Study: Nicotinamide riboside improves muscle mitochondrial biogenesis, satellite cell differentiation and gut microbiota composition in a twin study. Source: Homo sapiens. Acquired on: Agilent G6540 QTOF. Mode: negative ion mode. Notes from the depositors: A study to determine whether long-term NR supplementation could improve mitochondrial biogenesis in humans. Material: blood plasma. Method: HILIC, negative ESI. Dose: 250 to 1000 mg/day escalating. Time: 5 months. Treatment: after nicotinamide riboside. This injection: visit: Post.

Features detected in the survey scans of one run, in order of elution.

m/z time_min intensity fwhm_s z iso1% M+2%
364.997 11.66 9.8e2 13 - - -
398.992 11.66 9.0e2 5 - - -
274.994 11.66 8.6e2 6 - - -
572.997 11.67 1.2e3 24 - - -
795.004 11.67 1.2e3 67 - - -
886.999 11.67 8.5e2 32 - - -
867.007 11.67 8.1e2 13 - - -
610.998 11.68 1.1e3 8 - - -
436.999 11.68 1.1e3 6 - - -
444.985 11.68 1.1e3 4 - - -
803.005 11.68 1.1e3 64 - - -
817.003 11.68 1.0e3 47 - - -
616.998 11.68 1.0e3 13 - - -
793.004 11.68 1.0e3 31 - - -
242.989 11.68 9.0e2 32 - - -
887.013 11.68 8.7e2 7 - - -
881.000 11.68 8.1e2 9 - - -
763.003 11.69 1.1e3 57 - - -
709.002 11.69 1.1e3 22 - - -
660.997 11.69 1.1e3 4 - - -
119.036 11.69 1.0e3 22 - - -
693.008 11.69 1.0e3 9 - - -
286.984 11.69 1.0e3 6 - - -
743.005 11.69 9.5e2 16 - - -
853.007 11.69 9.5e2 15 - - -
386.996 11.70 1.2e3 3 - - -
606.997 11.70 1.2e3 33 - - -
705.006 11.70 1.2e3 5 - - -
599.005 11.70 1.1e3 7 - - -
250.996 11.70 1.0e3 8 - - -
739.008 11.70 9.8e2 10 - - -
629.008 11.71 1.2e3 7 - - -
781.005 11.71 1.2e3 39 - - -
380.998 11.71 1.1e3 13 - - -
448.998 11.71 1.1e3 5 - - -
745.005 11.71 1.1e3 29 - - -
849.005 11.71 1.1e3 56 - - -
815.006 11.71 9.9e2 16 - - -
663.009 11.71 8.9e2 5 - - -
757.005 11.71 8.6e2 4 - - -
955.012 11.71 8.3e2 40 - - -
837.014 11.71 8.3e2 4 - - -
412.996 11.72 1.1e3 18 - - -
713.002 11.72 1.0e3 16 - - -
749.007 11.72 9.1e2 4 - - -
176.998 11.72 9.0e2 21 - - -
865.006 11.72 8.9e2 36 - - -
665.006 11.73 1.1e3 7 - - -
312.991 11.73 1.0e3 6 - - -
741.000 11.73 9.9e2 11 - - -
348.993 11.73 9.1e2 2 - - -
831.007 11.73 9.0e2 10 - - -
576.998 11.74 1.1e3 50 - - -
352.996 11.74 1.0e3 15 - - -
953.011 11.74 9.2e2 22 - - -
428.994 11.75 1.2e3 50 - - -
603.002 11.75 1.1e3 6 - - -
661.002 11.75 1.1e3 12 - - -
538.990 11.75 1.1e3 10 - - -
258.997 11.75 1.1e3 6 - - -
330.996 11.75 1.1e3 13 - - -
442.995 11.75 1.0e3 21 - - -
782.998 11.75 8.6e2 12 - - -
879.008 11.75 8.5e2 8 - - -
612.998 11.76 1.3e3 44 - - -
650.999 11.76 1.2e3 9 - - -
691.003 11.76 1.1e3 42 - - -
627.005 11.76 1.1e3 17 - - -
771.001 11.76 9.6e2 4 - - -
568.997 11.77 1.3e3 21 - - -
617.003 11.77 1.1e3 11 - - -
727.003 11.77 1.1e3 66 - - -
414.993 11.77 1.1e3 7 - - -
869.005 11.77 1.0e3 21 - - -
733.004 11.77 1.0e3 26 - - -
707.000 11.77 8.2e2 7 - - -
316.991 11.78 1.2e3 15 - - -
342.995 11.78 1.2e3 10 - - -
640.999 11.78 1.2e3 37 - - -
574.995 11.78 1.2e3 7 - - -
711.002 11.78 1.1e3 60 - - -
716.999 11.78 1.1e3 21 - - -
236.980 11.78 1.1e3 16 - - -
476.991 11.78 1.1e3 13 - - -
240.991 11.78 1.0e3 47 - - -
809.004 11.78 9.8e2 64 - - -
182.990 11.78 9.4e2 4 - - -
701.008 11.78 8.8e2 4 - - -
714.996 11.78 8.1e2 6 - - -
436.992 11.79 1.0e3 7 - - -
847.007 11.79 9.7e2 5 - - -
434.993 11.80 1.2e3 7 - - -
614.994 11.80 1.2e3 7 - - -
656.993 11.80 1.1e3 4 - - -
402.995 11.80 1.1e3 20 - - -
851.003 11.80 9.6e2 9 - - -
291.000 11.80 8.7e2 17 - - -
977.003 11.80 8.2e2 20 - - -
761.003 11.81 1.1e3 7 - - -
839.006 11.81 9.7e2 45 - - -
700.997 11.81 9.7e2 4 - - -
871.003 11.81 9.4e2 14 - - -
683.010 11.81 9.0e2 10 - - -
651.001 11.81 8.9e2 5 - - -
746.996 11.81 8.3e2 12 - - -
416.993 11.82 1.3e3 10 - - -
637.001 11.82 1.3e3 23 - - -
648.999 11.82 1.3e3 24 - - -
464.992 11.82 1.2e3 5 - - -
332.995 11.82 1.2e3 6 - - -
759.008 11.82 1.0e3 10 - - -
937.009 11.82 8.7e2 22 - - -
945.003 11.82 8.1e2 32 - - -
658.999 11.84 1.2e3 20 - - -
302.992 11.84 1.2e3 5 - - -
544.996 11.84 1.2e3 9 - - -
352.987 11.84 1.0e3 9 - - -
278.990 11.84 9.5e2 23 - - -
845.005 11.84 9.5e2 16 - - -
802.997 11.84 8.6e2 7 - - -
346.996 11.85 1.2e3 11 - - -
488.992 11.85 1.2e3 13 - - -
564.996 11.85 1.2e3 15 - - -
899.004 11.85 1.1e3 29 - - -
695.001 11.85 1.1e3 10 - - -
272.997 11.85 1.1e3 5 - - -
247.000 11.85 1.0e3 13 - - -
348.992 11.85 8.8e2 7 - - -
715.006 11.86 1.2e3 15 - - -
274.991 11.86 1.1e3 21 - - -
619.008 11.86 9.2e2 6 - - -
931.012 11.86 8.6e2 17 - - -
312.991 11.87 1.3e3 6 - - -
306.999 11.87 1.2e3 12 - - -
484.994 11.87 1.2e3 8 - - -
643.003 11.87 1.1e3 9 - - -
610.991 11.87 1.1e3 8 - - -
504.994 11.87 1.1e3 6 - - -
739.003 11.87 1.0e3 12 - - -
781.005 11.87 9.3e2 18 - - -
855.015 11.87 9.1e2 7 - - -
615.001 11.87 8.9e2 4 - - -
704.998 11.88 1.3e3 42 - - -
693.000 11.88 1.2e3 13 - - -
518.997 11.88 1.2e3 3 - - -
398.997 11.88 1.1e3 13 - - -
364.990 11.88 1.1e3 10 - - -
338.998 11.88 1.1e3 4 - - -
370.998 11.88 1.1e3 4 - - -
288.994 11.88 1.0e3 9 - - -
859.006 11.89 9.2e2 45 - - -
474.992 11.90 1.2e3 6 - - -
699.000 11.90 1.2e3 41 - - -
463.000 11.90 1.2e3 9 - - -
552.993 11.90 1.1e3 4 - - -
352.997 11.90 9.9e2 6 - - -
835.007 11.90 8.6e2 31 - - -
610.998 11.91 1.2e3 18 - - -
280.989 11.91 1.1e3 5 - - -
442.990 11.91 1.0e3 4 - - -
538.991 11.91 1.0e3 7 - - -
677.000 11.91 9.8e2 13 - - -
915.010 11.91 8.7e2 29 - - -
224.996 11.91 8.3e2 19 - - -
759.003 11.92 1.2e3 39 - - -
589.005 11.92 1.2e3 7 1 45 -
675.000 11.92 1.2e3 34 - - -
752.994 11.92 1.2e3 8 - - -
741.004 11.92 1.2e3 21 - - -
256.985 11.92 1.1e3 11 - - -
875.007 11.92 8.8e2 40 - - -
923.006 11.92 8.7e2 32 - - -
763.001 11.93 1.3e3 19 - - -
338.992 11.93 1.2e3 6 - - -
651.007 11.93 1.2e3 4 - - -
424.994 11.93 1.2e3 32 - - -
849.003 11.93 1.2e3 23 - - -
801.013 11.93 1.1e3 8 - - -
626.998 11.94 1.2e3 17 - - -
342.989 11.94 1.1e3 4 - - -
286.988 11.94 1.1e3 7 - - -
621.000 11.94 1.0e3 20 - - -
829.006 11.94 1.0e3 40 - - -
719.010 11.94 1.0e3 4 - - -
708.998 11.94 9.8e2 5 - - -
671.006 11.94 9.1e2 4 - - -
354.997 11.95 1.3e3 6 - - -
250.994 11.95 1.3e3 11 - - -
635.000 11.95 1.2e3 34 - - -
312.993 11.95 9.2e2 13 - - -
320.999 11.95 9.2e2 12 - - -
302.989 11.96 1.2e3 9 - - -
757.008 11.96 1.1e3 14 - - -
646.998 11.96 1.1e3 23 - - -
645.005 11.96 1.1e3 9 - - -
348.996 11.96 1.1e3 7 - - -
503.000 11.96 1.0e3 5 - - -
430.994 11.97 1.3e3 21 - - -
594.998 11.97 1.3e3 80 1 37 -
266.990 11.97 1.1e3 13 - - -
346.993 11.97 1.1e3 19 - - -
927.007 11.97 1.0e3 72 - - -
750.997 11.97 9.6e2 12 - - -
291.006 11.97 9.6e2 8 - - -
807.000 11.97 9.4e2 21 - - -
1017.006 11.97 8.3e2 12 - - -
448.999 11.98 1.2e3 13 - - -
745.009 11.98 1.1e3 4 - - -
402.997 11.99 1.2e3 13 - - -
539.001 11.99 1.2e3 8 - - -
743.006 11.99 1.1e3 29 - - -
695.004 11.99 1.1e3 6 - - -
841.004 11.99 8.1e2 13 - - -
672.996 12.00 1.2e3 18 - - -
658.998 12.00 9.7e2 10 - - -
767.005 12.00 9.7e2 20 - - -
498.993 12.01 1.0e3 6 - - -
733.003 12.01 1.0e3 17 - - -
855.003 12.01 9.6e2 36 - - -
920.998 12.01 8.3e2 6 - - -
737.002 12.02 1.1e3 23 - - -
747.004 12.02 1.1e3 27 - - -
634.994 12.02 9.2e2 6 - - -
560.997 12.03 1.2e3 45 - - -
660.998 12.03 1.1e3 12 - - -
725.008 12.03 9.9e2 9 - - -
638.005 12.03 9.9e2 6 - - -
885.003 12.03 9.1e2 22 - - -
290.987 12.03 8.6e2 7 - - -
951.014 12.03 8.2e2 13 - - -
592.994 12.04 1.2e3 10 - - -
492.997 12.04 1.1e3 15 - - -
410.997 12.04 9.8e2 9 - - -
474.992 12.05 1.2e3 15 - - -
624.996 12.05 1.2e3 16 - - -
338.990 12.06 1.3e3 6 - - -
304.996 12.06 9.3e2 21 - - -
783.006 12.06 9.2e2 22 - - -
911.002 12.06 8.3e2 20 - - -
667.001 12.07 1.2e3 44 - - -
685.001 12.07 1.1e3 33 - - -
254.992 12.07 8.8e2 6 - - -
286.987 12.08 1.0e3 7 - - -
445.000 12.08 9.9e2 7 - - -
182.990 12.08 8.2e2 9 - - -
398.996 12.09 1.2e3 12 - - -
460.995 12.09 1.2e3 27 - - -
813.005 12.09 9.9e2 56 - - -
757.005 12.09 8.6e2 6 - - -
663.002 12.10 1.2e3 23 - - -
450.997 12.10 1.2e3 6 - - -
694.998 12.10 1.2e3 17 - - -
679.010 12.10 1.1e3 4 - - -
362.992 12.10 1.1e3 21 - - -
717.005 12.10 1.0e3 4 - - -
238.996 12.10 9.3e2 13 - - -
857.005 12.10 9.3e2 24 - - -
847.003 12.10 8.9e2 23 - - -
706.996 12.11 1.1e3 7 - - -
404.996 12.12 1.2e3 13 - - -
648.999 12.12 1.2e3 10 - - -
693.006 12.12 1.2e3 18 - - -
815.005 12.12 1.1e3 9 - - -
574.998 12.12 1.1e3 14 - - -
280.986 12.12 9.1e2 10 - - -
901.002 12.12 8.5e2 27 - - -
354.993 12.13 1.3e3 15 - - -
711.001 12.13 1.1e3 12 - - -
843.007 12.13 9.7e2 49 - - -
236.983 12.13 8.9e2 6 - - -
388.993 12.14 1.1e3 9 - - -
775.002 12.14 1.1e3 57 - - -
442.994 12.14 1.1e3 9 - - -
336.994 12.14 1.0e3 6 - - -
310.991 12.14 9.4e2 5 - - -
328.989 12.14 9.1e2 18 - - -
728.997 12.14 8.9e2 5 - - -
272.998 12.14 8.9e2 10 - - -
290.988 12.14 8.7e2 7 - - -
859.015 12.14 8.6e2 5 - - -
532.997 12.15 1.2e3 50 - - -
448.996 12.15 1.2e3 8 - - -
795.012 12.15 9.5e2 11 - - -
252.989 12.15 9.2e2 9 - - -
915.009 12.15 8.8e2 21 - - -
581.002 12.16 1.3e3 28 - - -
250.994 12.16 1.2e3 12 - - -
593.003 12.16 1.1e3 7 - - -
907.010 12.16 9.8e2 11 - - -
795.002 12.16 9.2e2 10 - - -
626.998 12.16 9.0e2 6 - - -
674.997 12.16 8.6e2 13 - - -
410.997 12.17 1.2e3 5 - - -
352.995 12.17 1.1e3 7 - - -
551.001 12.17 1.0e3 4 - - -
444.990 12.18 1.2e3 14 - - -
560.996 12.18 1.2e3 17 - - -
496.996 12.18 1.1e3 13 - - -
933.009 12.18 1.0e3 54 - - -
716.995 12.18 8.4e2 7 - - -
865.010 12.18 8.2e2 6 - - -
298.995 12.19 1.2e3 63 - - -
240.991 12.19 1.1e3 13 - - -
869.013 12.19 8.9e2 12 - - -
607.004 12.19 8.9e2 6 - - -
783.007 12.19 8.5e2 11 - - -
983.000 12.19 8.3e2 13 - - -
1013.013 12.19 8.1e2 4 - - -
665.000 12.20 1.3e3 38 - - -
366.996 12.20 1.2e3 16 - - -
364.994 12.20 1.1e3 10 - - -
284.998 12.20 9.8e2 12 - - -
715.008 12.20 9.5e2 5 - - -
717.001 12.21 1.2e3 7 - - -
356.989 12.21 1.2e3 5 - - -
510.999 12.21 1.1e3 14 - - -
737.006 12.21 9.8e2 7 - - -
352.999 12.22 1.3e3 4 - - -
482.992 12.22 1.2e3 4 - - -
658.998 12.22 1.1e3 12 - - -
823.002 12.22 1.1e3 38 - - -
809.003 12.22 9.6e2 21 - - -
398.999 12.22 9.1e2 3 - - -
781.010 12.22 9.1e2 8 - - -
953.012 12.22 8.7e2 16 - - -
958.999 12.23 8.4e2 7 - - -
875.007 12.23 8.2e2 21 - - -
692.997 12.24 1.1e3 8 - - -
543.000 12.24 1.1e3 12 - - -
284.993 12.24 1.1e3 19 - - -
380.992 12.24 9.1e2 5 - - -
291.000 12.24 8.7e2 8 - - -
955.011 12.24 8.7e2 26 - - -
448.998 12.25 1.2e3 9 - - -
817.011 12.25 8.4e2 10 - - -
302.994 12.26 9.8e2 11 - - -
415.003 12.26 9.5e2 4 - - -
995.008 12.26 8.3e2 10 - - -
917.003 12.26 8.2e2 9 - - -
398.996 12.27 1.0e3 7 - - -
405.000 12.28 1.3e3 8 - - -
348.991 12.28 1.2e3 10 - - -
385.000 12.28 1.2e3 5 - - -
803.012 12.28 1.1e3 4 - - -
867.009 12.28 9.7e2 22 - - -
274.992 12.28 9.4e2 7 - - -
176.998 12.28 8.2e2 13 - - -
786.993 12.28 8.1e2 7 - - -
518.992 12.29 1.3e3 13 - - -
462.998 12.29 1.1e3 5 - - -
212.996 12.29 1.1e3 13 - - -
663.003 12.29 1.0e3 12 - - -
640.994 12.29 9.5e2 6 - - -
747.008 12.29 9.3e2 5 1 60 -
278.991 12.29 8.8e2 11 - - -
354.994 12.30 1.3e3 9 - - -
538.994 12.30 1.2e3 15 - - -
316.989 12.30 1.2e3 3 - - -
402.996 12.30 1.1e3 11 - - -
286.986 12.30 9.0e2 6 - - -
895.012 12.30 8.8e2 6 - - -
615.004 12.31 1.2e3 17 - - -
741.006 12.31 1.1e3 12 - - -
729.006 12.31 1.1e3 7 - - -
903.014 12.31 9.8e2 7 - - -
697.009 12.32 1.1e3 8 - - -
366.997 12.32 1.1e3 15 - - -
661.004 12.32 1.1e3 12 - - -
736.996 12.32 1.1e3 12 - - -
410.988 12.32 1.0e3 9 - - -
819.003 12.32 1.0e3 20 - - -
721.002 12.32 9.5e2 32 - - -
496.999 12.33 1.1e3 5 - - -
765.002 12.33 1.0e3 49 - - -
362.996 12.34 1.0e3 10 - - -
316.993 12.34 9.6e2 4 - - -
719.003 12.35 1.0e3 35 - - -
707.010 12.35 1.0e3 7 - - -
746.995 12.35 9.9e2 4 - - -
248.995 12.35 8.0e2 6 - - -
260.996 12.36 8.1e2 9 - - -
725.003 12.38 1.1e3 16 - - -
815.006 12.38 1.0e3 8 1 51 -
384.993 12.39 1.2e3 7 - - -
364.989 12.40 1.2e3 6 - - -
320.991 12.40 9.9e2 5 - - -
531.004 12.41 1.1e3 7 - - -
927.012 12.41 9.4e2 18 - - -
442.996 12.42 1.2e3 13 - - -
715.001 12.42 1.1e3 10 - - -
484.995 12.42 1.0e3 4 - - -
246.996 12.42 8.4e2 8 - - -
678.995 12.43 9.4e2 7 - - -
384.997 12.44 1.2e3 4 - - -
542.994 12.44 1.2e3 6 - - -
917.010 12.44 9.6e2 9 - - -
653.002 12.45 9.9e2 6 1 48 -
835.005 12.45 8.5e2 29 - - -
742.998 12.46 1.0e3 6 - - -
935.003 12.46 9.0e2 9 - - -
